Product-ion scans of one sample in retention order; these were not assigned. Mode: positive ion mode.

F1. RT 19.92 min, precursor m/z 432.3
138.9 37
141.0 44
145.1 46
155.0 34
156.9 31
158.9 50
169.1 36
171.0 40
176.0 53
178.0 39
211.0 92
230.2 31
245.1 41
281.1 80
283.1 120
312.1 132
313.1 42
314.1 141
315.2 35
362.1 59
364.2 74
394.2 48
396.2 68
400.1 999
401.1 168
404.2 40
417.2 31
418.3 46

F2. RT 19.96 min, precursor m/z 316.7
94.9 33
96.3 14
99.8 56
108.8 102
111.8 21
122.9 32
178.7 16
194.0 15
196.1 999
197.0 164
198.1 34
232.5 10
234.1 623
235.1 70
278.1 96
279.2 16

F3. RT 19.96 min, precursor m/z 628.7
480.4 33
492.5 26
506.2 18
521.6 22
522.4 44
523.6 86
524.4 156
538.6 21
539.3 173
540.4 272
541.2 734
542.2 102
546.4 19
553.2 45
567.4 157
568.2 314
569.2 133
582.3 57
583.4 79
584.2 387
585.1 85
596.1 40
599.0 24
600.2 37
601.5 27
608.4 48
610.2 999
611.3 154

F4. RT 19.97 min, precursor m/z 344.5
146.9 143
148.0 147
162.0 85
186.1 91
188.1 85
199.1 209
200.0 496
201.1 171
202.1 140
214.1 122
223.0 412
224.1 500
228.1 199
238.1 92
242.1 95
255.3 122
256.1 358
260.1 133
261.1 99
266.2 149
269.2 76
270.1 121
284.0 999
294.2 88
311.5 166
312.2 561
326.2 108
344.2 125

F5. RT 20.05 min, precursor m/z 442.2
127.9 14
131.0 20
143.2 18
145.0 29
157.1 26
171.1 51
175.0 15
177.9 126
179.0 33
185.0 14
213.2 51
221.9 55
247.0 59
259.9 33
314.0 24
328.3 87
342.2 22
357.4 21
358.1 239
360.2 70
384.2 27
400.1 14
410.0 999
411.0 17
423.1 196
424.3 56
427.5 14
428.3 26

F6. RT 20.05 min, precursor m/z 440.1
129.0 16
131.0 22
132.8 14
136.8 17
139.1 25
144.8 17
147.0 17
157.1 24
159.0 17
165.0 20
171.0 62
175.1 17
175.9 122
179.0 25
213.1 43
220.0 57
247.0 85
257.9 30
298.1 26
328.2 84
340.0 20
356.1 308
360.3 83
366.2 17
382.3 16
408.1 999
425.3 16
440.2 17

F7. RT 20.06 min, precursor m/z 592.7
334.3 36
335.1 23
351.6 25
352.2 197
409.6 27
449.4 23
456.9 44
503.5 36
505.1 28
507.3 37
512.6 30
519.5 38
533.2 313
534.3 47
535.2 68
536.0 83
546.2 36
547.1 59
548.3 32
549.2 82
551.3 38
556.2 91
560.0 39
561.1 46
564.4 83
565.4 131
574.2 999
575.4 262

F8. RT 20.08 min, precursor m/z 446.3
133.9 10
135.9 18
138.0 19
153.8 21
166.0 361
167.0 39
179.9 109
189.9 44
202.1 48
218.0 11
224.0 999
225.1 126
245.9 80
247.0 13
376.1 58
402.2 77
403.3 18
417.2 12
418.2 37
428.3 15
430.3 14
431.3 30
432.3 20
446.2 28

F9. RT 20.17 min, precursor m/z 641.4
203.1 40
221.1 105
223.0 32
237.1 35
263.2 34
275.2 37
323.1 75
329.5 30
355.3 32
364.3 57
377.1 51
383.3 33
401.2 40
441.2 40
483.3 83
507.2 32
523.3 38
525.3 48
531.2 31
535.3 40
545.3 54
549.2 999
562.7 58
563.3 215
581.3 133
605.3 32
622.3 89
623.3 472

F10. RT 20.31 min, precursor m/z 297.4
95.0 169
97.0 50
111.1 166
120.0 69
137.0 91
138.6 96
158.7 227
160.7 130
162.9 48
166.8 104
169.0 160
177.2 58
206.9 230
209.2 221
225.0 243
227.5 360
233.3 324
242.3 125
265.3 235
279.2 999
280.1 139
282.9 385
297.4 172

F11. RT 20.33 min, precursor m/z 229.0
85.9 39
101.6 74
104.9 52
108.0 999
109.1 49
115.9 149
129.9 95
135.0 84
144.8 251
151.1 384
159.2 206
173.2 125
187.2 44
200.2 53
202.4 116
203.6 131
206.3 114
210.9 138
212.2 158

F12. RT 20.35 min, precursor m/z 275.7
99.9 151
106.8 444
121.1 56
122.8 75
130.0 106
139.9 111
145.2 103
146.8 86
149.0 72
150.3 130
158.9 62
170.1 149
172.9 67
176.9 168
183.1 82
194.3 143
195.1 77
201.4 91
207.2 62
215.2 498
219.4 184
238.1 213
240.1 462
257.6 298
258.4 131
261.5 999
262.1 265
267.4 272

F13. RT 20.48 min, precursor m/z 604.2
358.0 201
376.2 261
485.3 208
498.0 85
499.3 278
500.2 204
501.4 817
515.3 159
517.3 363
526.2 79
527.3 877
528.6 114
529.4 896
531.2 101
533.5 93
545.2 999
546.2 210
558.6 82
559.4 429
561.2 767
567.2 124
571.7 152
572.4 134
573.2 115
577.3 77
585.1 241
586.2 683
587.0 139

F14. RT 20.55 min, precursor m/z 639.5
371.2 11
388.2 10
400.2 14
488.2 14
537.3 13
547.1 27
548.1 23
551.4 209
552.3 999
553.4 307
561.1 16
579.2 258
580.2 106
589.2 24
590.2 10
607.2 266
608.1 68
611.2 23
621.1 110
622.3 40

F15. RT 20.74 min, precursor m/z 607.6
331.3 14
334.2 12
335.3 27
352.1 54
353.2 89
475.2 11
502.4 14
520.4 12
531.3 50
532.4 21
534.1 47
535.1 15
539.4 18
547.3 999
548.3 560
549.3 102
571.5 24
575.1 39
576.3 12
579.3 13
589.2 677
590.3 24

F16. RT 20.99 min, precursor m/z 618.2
230.0 65
244.8 72
343.2 41
346.3 40
360.4 50
400.1 54
497.3 85
498.5 53
499.3 221
515.5 104
517.4 45
527.3 149
530.7 83
531.4 61
543.1 367
544.1 105
545.2 307
559.2 358
560.2 999
561.2 48
571.2 41
573.3 291
575.3 143
578.1 45
587.3 82
591.2 108
599.4 211
600.4 419

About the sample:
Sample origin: Hyalidium penicilliforme
Mass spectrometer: LTQ Advantage Max spectrometer
Sample: method: LTQ Advantage Max
Title: Cyanobacteria, Hyalidium penicilliforme
MassIVE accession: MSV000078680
